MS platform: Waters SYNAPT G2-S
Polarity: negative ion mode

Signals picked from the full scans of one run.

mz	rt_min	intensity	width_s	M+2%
609.320	10.22	9.4e2	6	-
907.478	10.22	9.4e2	39	-
869.478	10.22	9.1e2	40	-
732.371	10.22	9.1e2	28	-
893.491	10.22	7.4e2	26	-
816.447	10.22	5.3e2	8	-
331.264	10.23	2.9e3	5	-
865.443	10.23	1.1e3	24	-
690.360	10.23	5.2e2	6	-
533.292	10.25	1.7e3	6	-
192.082	10.25	1.5e3	6	-
850.473	10.25	1.4e3	8	-
562.346	10.25	1.2e3	5	-
739.401	10.25	1.1e3	26	-
805.487	10.25	6.0e2	20	-
874.483	10.28	1.8e3	8	-
495.309	10.28	1.5e3	13	-
840.448	10.28	1.4e3	9	-
951.523	10.28	1.2e3	10	-
818.515	10.28	1.2e3	9	-
927.520	10.28	1.1e3	27	-
580.325	10.28	1.0e3	11	-
813.469	10.28	7.1e2	22	-
733.544	10.28	6.4e2	36	-
199.091	10.28	5.9e2	12	-
846.512	10.28	5.2e2	10	-
892.471	10.30	1.4e3	19	-
962.478	10.30	8.3e2	16	-
909.485	10.30	8.3e2	19	-
877.478	10.30	5.8e2	7	-
425.320	10.31	5.0e3	4	-
873.456	10.31	2.4e3	27	-
496.305	10.31	1.9e3	4	-
843.450	10.31	1.8e3	10	-
933.442	10.31	1.8e3	22	-
880.601	10.31	1.6e3	8	-
764.549	10.31	1.3e3	28	-
941.425	10.31	1.3e3	15	-
872.453	10.31	1.1e3	28	-
646.205	10.31	1.1e3	15	-
471.266	10.31	1.1e3	8	-
919.438	10.31	9.0e2	23	-
744.407	10.31	7.2e2	10	-
894.456	10.31	7.1e2	5	-
903.521	10.31	6.5e2	7	-
136.892	10.31	6.1e2	9	-
983.457	10.33	4.0e3	13	61
1025.580	10.33	3.4e3	5	-
152.996	10.33	3.1e3	10	-
963.505	10.33	2.9e3	38	-
562.224	10.33	2.6e3	11	-
1071.584	10.33	2.6e3	9	-
481.304	10.33	2.4e3	5	-
987.485	10.33	2.2e3	14	-
821.524	10.33	1.8e3	8	-
967.440	10.33	1.5e3	20	-
537.192	10.33	1.4e3	11	-
807.409	10.33	1.1e3	23	-
869.424	10.33	1.1e3	16	-
544.213	10.33	1.0e3	8	-
966.522	10.33	9.0e2	25	-
491.319	10.33	8.8e2	27	-
618.211	10.33	8.7e2	4	-
902.544	10.33	8.3e2	28	-
719.482	10.33	8.3e2	18	-
965.429	10.33	8.1e2	14	-
925.489	10.33	7.0e2	13	-
915.582	10.33	6.5e2	9	-
891.412	10.33	6.4e2	6	-
929.495	10.33	5.4e2	8	-
1012.590	10.33	5.0e2	6	-
974.483	10.33	4.9e2	12	-
797.536	10.35	4.4e3	43	-
810.547	10.35	4.3e3	63	-
489.276	10.35	3.9e3	6	-
999.639	10.35	3.6e3	4	-
931.516	10.35	3.1e3	63	-
949.525	10.35	2.8e3	58	-
283.110	10.35	2.3e3	6	-
1049.601	10.35	2.3e3	6	-
947.510	10.35	2.2e3	49	-
576.222	10.35	2.1e3	3	-
538.314	10.35	2.0e3	4	-
1180.858	10.35	1.7e3	4	-
520.376	10.35	1.6e3	17	-
864.565	10.35	1.6e3	40	-
979.573	10.35	1.6e3	4	-
490.357	10.35	1.5e3	36	-
794.504	10.35	1.4e3	29	-
908.479	10.35	9.5e2	13	-
871.442	10.35	9.2e2	11	-
971.462	10.35	7.4e2	11	-
457.251	10.35	6.6e2	5	-
525.336	10.35	6.5e2	6	-
493.334	10.35	6.3e2	25	-
419.257	10.35	6.2e2	27	-
844.520	10.35	5.9e2	9	-
915.512	10.35	5.9e2	27	-
371.157	10.35	5.8e2	8	-
900.494	10.35	5.5e2	11	-
590.220	10.35	5.2e2	8	-
875.489	10.37	1.7e3	12	-
961.464	10.37	1.6e3	17	-
893.477	10.37	1.1e3	12	-
393.241	10.37	1.0e3	10	-
907.518	10.37	9.8e2	11	-
907.482	10.37	9.7e2	17	-
896.459	10.37	8.8e2	11	-
793.398	10.37	8.0e2	14	-
816.447	10.37	7.5e2	21	-
878.586	10.37	5.4e2	16	-
622.229	10.38	1.6e3	11	-
505.272	10.38	1.6e3	8	-
961.477	10.38	1.3e3	14	-
634.335	10.38	1.2e3	30	-
908.471	10.38	1.1e3	17	-
899.523	10.38	6.6e2	9	-
895.522	10.38	5.5e2	6	-
579.348	10.38	5.5e2	17	-
912.475	10.38	5.3e2	11	-
1045.643	10.40	3.9e3	5	-
1067.626	10.40	1.9e3	4	-
504.269	10.40	1.5e3	4	-
845.423	10.40	1.1e3	23	-
831.499	10.42	1.7e3	40	-
524.268	10.42	9.9e2	10	-
851.463	10.42	9.5e2	12	-
934.530	10.42	8.1e2	27	-
911.555	10.42	6.4e2	22	-
615.271	10.42	6.1e2	9	-
965.504	10.42	5.4e2	9	-
706.390	10.42	5.2e2	7	-
894.573	10.42	5.0e2	10	-
524.332	10.43	2.7e3	11	-
480.308	10.43	2.0e3	15	-
892.485	10.43	9.3e2	14	-
942.429	10.43	8.4e2	15	-
908.533	10.43	7.2e2	23	-
969.451	10.43	6.3e2	18	-
662.440	10.43	5.6e2	14	-
594.341	10.46	1.4e3	5	-
870.481	10.46	7.4e2	17	-
822.429	10.46	6.0e2	25	-
886.453	10.46	5.5e2	18	-
824.451	10.46	5.3e2	14	-
295.227	10.48	1.9e3	11	-
902.518	10.48	1.1e3	20	-
759.511	10.48	9.8e2	15	-
619.420	10.48	9.7e2	12	-
878.508	10.48	9.3e2	63	-
906.423	10.48	6.8e2	17	-
928.528	10.48	5.3e2	17	-
600.203	10.48	5.3e2	14	-
945.491	10.48	5.2e2	9	-
387.217	10.48	5.0e2	8	-
850.461	10.50	2.0e3	8	-
347.259	10.50	1.5e3	9	-
550.313	10.50	1.4e3	14	-
896.495	10.50	7.6e2	9	-
801.520	10.50	7.1e2	5	-
791.418	10.50	6.9e2	7	-
819.493	10.51	2.7e3	12	-
395.256	10.51	2.6e3	16	-
844.459	10.51	1.5e3	11	-
750.544	10.51	1.3e3	9	-
852.477	10.51	8.7e2	21	-
890.462	10.53	4.0e3	83	45
876.497	10.53	2.1e3	11	-
538.314	10.53	1.5e3	7	-
926.515	10.53	1.3e3	17	-
870.524	10.53	1.1e3	19	-
815.554	10.53	1.1e3	38	-
861.453	10.53	8.8e2	10	-
800.454	10.53	7.8e2	15	-
840.463	10.53	6.9e2	15	-
818.568	10.53	6.3e2	9	-
898.577	10.53	5.5e2	11	-
554.345	10.55	2.7e3	6	-
719.538	10.55	1.5e3	32	-
863.482	10.55	9.7e2	22	-
809.507	10.55	8.6e2	5	-
624.352	10.55	7.1e2	9	-
809.553	10.55	5.9e2	12	-
831.443	10.55	5.4e2	6	-
564.330	10.55	5.4e2	35	-
136.892	10.55	4.9e2	6	-
846.436	10.57	3.7e3	39	-
719.525	10.57	1.4e3	19	-
933.523	10.57	1.3e3	21	-
798.530	10.57	7.7e2	13	-
321.239	10.57	6.9e2	13	-
893.424	10.57	6.5e2	20	-
553.312	10.57	6.1e2	15	-
737.531	10.57	5.4e2	13	-
875.475	10.58	2.4e3	27	-
134.895	10.58	1.3e3	40	-
501.245	10.58	1.2e3	6	-
831.505	10.58	1.1e3	17	-
788.521	10.58	1.0e3	10	-
952.534	10.58	7.7e2	22	-
